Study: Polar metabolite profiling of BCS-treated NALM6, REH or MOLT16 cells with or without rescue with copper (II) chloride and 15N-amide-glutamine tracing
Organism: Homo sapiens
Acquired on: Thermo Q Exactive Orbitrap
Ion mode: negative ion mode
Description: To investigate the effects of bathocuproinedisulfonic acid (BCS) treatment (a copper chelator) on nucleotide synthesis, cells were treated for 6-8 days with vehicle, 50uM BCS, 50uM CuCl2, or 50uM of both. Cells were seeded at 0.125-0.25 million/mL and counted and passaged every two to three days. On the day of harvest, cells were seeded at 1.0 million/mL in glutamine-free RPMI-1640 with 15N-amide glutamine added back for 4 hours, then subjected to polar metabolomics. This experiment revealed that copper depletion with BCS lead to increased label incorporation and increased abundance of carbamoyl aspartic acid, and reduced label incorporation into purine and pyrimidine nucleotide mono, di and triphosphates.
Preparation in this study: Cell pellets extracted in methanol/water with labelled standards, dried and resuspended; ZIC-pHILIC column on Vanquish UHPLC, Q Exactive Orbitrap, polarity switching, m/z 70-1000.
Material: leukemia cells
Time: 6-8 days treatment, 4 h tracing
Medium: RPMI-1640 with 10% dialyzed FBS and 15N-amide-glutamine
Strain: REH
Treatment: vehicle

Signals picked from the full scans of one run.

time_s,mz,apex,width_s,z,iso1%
623,255.063,1.6e5,10,-,-
624,281.029,3.9e5,20,-,-
625,147.038,9.6e5,10,-,-
625,361.040,5.4e5,19,-,-
625,147.040,3.4e5,15,-,-
625,181.063,2.5e5,10,-,-
625,341.975,2.1e5,15,-,-
625,576.107,1.9e5,14,-,-
625,225.053,1.9e5,5,-,-
625,424.055,1.8e5,22,-,-
625,234.063,1.8e5,22,-,-
626,129.016,5.3e5,6,-,-
626,368.009,4.6e5,16,1,25
626,119.000,4.1e5,6,-,-
626,147.079,3.3e5,6,-,-
626,422.990,3.3e5,12,-,-
626,191.092,2.7e5,6,-,-
626,327.048,2.0e5,12,-,-
626,397.043,1.8e5,25,-,-
627,227.962,9.5e5,28,-,-
627,633.026,2.2e5,10,-,-
627,440.999,1.2e6,10,1,16
627,209.021,8.3e5,23,-,-
627,155.000,5.8e5,25,-,-
627,233.012,4.9e5,13,-,-
627,518.976,3.3e5,9,-,-
627,439.035,3.3e5,9,-,-
627,615.016,3.0e5,9,-,-
627,141.021,2.7e5,16,-,-
627,115.042,2.1e5,16,-,-
627,349.034,2.0e5,9,-,-
629,189.022,5.9e5,15,-,-
629,428.950,5.3e5,25,-,-
629,140.037,4.8e5,16,-,-
629,528.085,2.5e5,9,1,21
629,596.073,2.3e5,8,1,13
629,202.037,2.2e5,15,-,-
629,123.058,2.1e5,7,-,-
629,631.011,2.0e5,6,-,-
629,232.015,1.7e5,10,-,-
